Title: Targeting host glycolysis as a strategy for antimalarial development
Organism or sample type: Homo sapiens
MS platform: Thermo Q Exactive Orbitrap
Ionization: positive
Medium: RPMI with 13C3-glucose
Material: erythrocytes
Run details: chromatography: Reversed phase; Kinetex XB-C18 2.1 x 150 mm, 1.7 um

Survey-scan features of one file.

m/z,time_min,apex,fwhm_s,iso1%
417.056,1.18,1.4e6,3,-
279.048,1.18,1.2e6,3,-
235.165,1.18,1.2e6,2,-
444.162,1.18,1.2e6,3,-
85.029,1.18,1.1e6,4,-
263.074,1.18,1.1e6,3,-
441.152,1.18,1.1e6,3,-
257.147,1.18,1.0e6,3,-
119.084,1.18,9.5e5,3,-
291.581,1.18,8.8e5,3,-
297.013,1.18,7.9e5,3,-
299.020,1.18,7.8e5,3,-
296.010,1.18,7.6e5,3,-
320.599,1.18,7.5e5,3,-
420.066,1.18,7.1e5,3,-
145.050,1.18,6.5e5,3,-
163.978,1.18,6.5e5,3,-
191.103,1.18,6.1e5,4,-
201.549,1.18,5.7e5,3,-
148.004,1.18,5.6e5,3,-
329.585,1.18,5.2e5,3,-
322.104,1.18,4.5e5,3,-
235.206,1.18,4.2e5,4,-
80.050,1.18,4.2e5,4,-
151.112,1.18,4.0e5,4,-
86.033,1.18,3.9e5,3,-
127.039,1.18,3.8e5,3,-
116.071,1.19,7.9e7,3,6
70.066,1.19,6.4e6,3,4
149.024,1.19,1.9e6,5,-
198.097,1.19,1.1e6,3,-
177.164,1.19,9.2e5,4,-
109.102,1.19,7.2e5,4,-
354.169,1.19,7.1e5,3,-
294.003,1.19,6.5e5,3,-
101.060,1.19,6.3e5,4,-
414.046,1.19,5.8e5,3,-
195.175,1.19,5.3e5,4,-
111.117,1.19,5.3e5,4,-
112.062,1.19,4.8e5,4,-
163.076,1.19,4.3e5,4,-
327.994,1.19,4.2e5,3,-
475.091,1.19,4.1e5,3,-
136.022,1.19,3.8e5,4,-
144.102,1.20,3.7e7,3,-
74.061,1.20,7.3e6,5,-
113.108,1.20,2.3e6,5,-
260.053,1.20,2.1e6,3,-
188.128,1.20,1.1e6,4,-
159.113,1.20,7.2e5,4,-
128.951,1.20,6.2e5,4,-
132.121,1.20,5.8e5,4,-
127.112,1.20,5.4e5,4,-
279.159,1.20,5.1e5,4,-
143.082,1.20,4.0e5,4,-
79.022,1.21,7.7e8,3,-
72.082,1.21,2.0e7,3,5
160.133,1.21,1.3e7,5,9
192.160,1.21,3.6e6,4,-
134.027,1.21,3.3e6,2,-
203.139,1.21,2.3e6,4,8
186.113,1.21,1.8e6,4,-
86.097,1.22,7.7e7,2,6
123.056,1.22,4.6e7,3,6
204.123,1.22,4.2e7,4,10
182.081,1.22,3.5e7,2,9
241.155,1.22,2.8e7,3,14
150.059,1.22,2.3e7,2,-
229.155,1.22,1.8e7,3,10
136.076,1.22,1.4e7,3,-
218.139,1.22,1.2e7,3,10
165.055,1.22,8.5e6,2,-
123.044,1.22,6.2e6,3,-
133.032,1.22,5.5e6,2,-
375.224,1.22,4.7e6,3,-
230.096,1.22,4.0e6,3,-
262.165,1.22,2.5e6,3,-
262.129,1.22,2.5e6,3,-
104.054,1.22,2.2e6,2,-
890.885,1.22,1.7e6,9,-
246.091,1.22,1.5e6,3,-
205.119,1.22,9.3e5,2,-
215.139,1.22,8.4e5,2,-
189.124,1.22,7.5e5,3,-
194.118,1.22,6.9e5,2,-
219.134,1.22,6.8e5,2,-
79.022,1.23,2.7e9,8,-
132.102,1.23,2.4e8,2,6
101.004,1.23,3.2e7,4,2
116.978,1.23,4.8e6,4,-
210.116,1.23,4.2e6,2,-
507.355,1.23,3.7e6,3,26
179.017,1.23,2.2e6,4,-
796.790,1.23,1.8e6,8,-
794.685,1.23,8.1e5,7,-
120.081,1.24,7.2e6,8,-
721.526,1.24,2.5e6,8,-
890.648,1.24,2.3e6,3,-
205.097,1.24,1.5e6,8,-
398.242,1.24,1.2e6,3,-
718.429,1.24,1.1e6,8,57
756.549,1.24,1.1e6,3,-
797.528,1.24,9.4e5,8,-
795.733,1.24,8.5e5,6,-
166.087,1.25,7.9e6,8,-
841.334,1.25,7.0e6,7,-
376.260,1.25,5.5e6,9,-
414.216,1.25,4.1e6,4,24
840.445,1.25,1.5e6,7,-
796.421,1.25,1.4e6,9,-
838.163,1.25,8.4e5,6,-
842.499,1.25,8.2e5,7,-
842.446,1.25,7.9e5,5,-
79.020,1.26,1.6e7,6,-
757.302,1.26,8.5e6,8,-
688.730,1.26,3.9e6,5,-
757.502,1.26,3.5e6,8,-
758.102,1.26,3.2e6,7,-
658.568,1.26,3.0e6,6,-
188.071,1.26,2.9e6,11,-
721.573,1.26,2.7e6,3,-
688.821,1.26,2.3e6,6,-
797.896,1.26,2.3e6,8,-
797.478,1.26,1.9e6,4,-
757.603,1.26,1.9e6,7,-
689.276,1.26,1.8e6,8,-
758.254,1.26,1.7e6,4,-
720.435,1.26,1.5e6,5,-
658.873,1.26,1.3e6,6,-
720.379,1.26,1.2e6,8,-
687.690,1.26,1.2e6,5,-
890.941,1.26,1.2e6,11,-
689.049,1.26,8.4e5,8,-
796.734,1.26,8.2e5,5,-
240.988,1.26,7.2e5,4,-
689.505,1.26,6.3e5,3,-
81.018,1.27,9.5e7,3,-
797.054,1.27,9.2e6,6,-
797.107,1.27,8.0e6,7,19
841.390,1.27,7.5e6,8,19
797.159,1.27,7.4e6,8,17
841.223,1.27,6.5e6,8,-
796.948,1.27,5.8e6,8,-
797.265,1.27,4.9e6,8,-
841.613,1.27,3.1e6,4,59
721.952,1.27,2.4e6,3,-
719.191,1.27,1.8e6,6,-
841.668,1.27,1.7e6,8,133
689.185,1.27,1.4e6,8,-
659.394,1.27,1.2e6,5,-
765.404,1.27,1.1e6,5,-
793.313,1.27,9.4e5,5,-
841.721,1.27,8.5e5,6,169
755.299,1.27,7.3e5,5,-
716.328,1.27,7.2e5,6,-
721.240,1.28,8.1e6,6,17
797.001,1.28,7.1e6,8,-
688.593,1.28,6.4e6,6,-
721.383,1.28,6.0e6,8,-
688.457,1.28,5.5e6,8,-
797.318,1.28,4.2e6,8,-
688.411,1.28,4.0e6,7,-
658.828,1.28,2.9e6,8,-
841.058,1.28,2.6e6,6,138
757.000,1.28,1.8e6,9,-
658.439,1.28,1.3e6,4,48
840.557,1.28,1.3e6,6,-
720.669,1.28,1.3e6,3,68
757.703,1.28,1.2e6,6,146
659.306,1.28,1.1e6,4,-
688.913,1.28,1.1e6,6,-
840.276,1.28,1.1e6,8,-
722.287,1.28,1.0e6,7,-
838.832,1.28,9.5e5,6,-
685.097,1.28,9.5e5,4,-
718.531,1.28,7.5e5,3,-
656.745,1.28,6.9e5,7,-
841.278,1.30,8.5e6,5,-
757.251,1.30,7.9e6,7,-
721.335,1.30,6.8e6,8,-
841.167,1.30,6.8e6,6,80
721.144,1.30,5.9e6,7,-
757.452,1.30,5.2e6,9,-
658.612,1.30,4.3e6,6,-
658.699,1.30,4.1e6,7,-
796.895,1.30,3.7e6,9,-
721.479,1.30,3.5e6,8,-
688.366,1.30,3.5e6,4,-
797.423,1.30,2.9e6,6,-
721.050,1.30,2.4e6,9,-
797.370,1.30,2.4e6,8,-
688.321,1.30,2.1e6,10,-
658.480,1.30,2.0e6,9,-
120.048,1.30,1.9e6,12,-
840.332,1.30,1.5e6,7,-
755.099,1.30,1.4e6,8,-
721.906,1.30,1.4e6,6,97
719.283,1.30,1.4e6,5,-
890.530,1.30,1.3e6,8,-
756.604,1.30,1.2e6,11,-
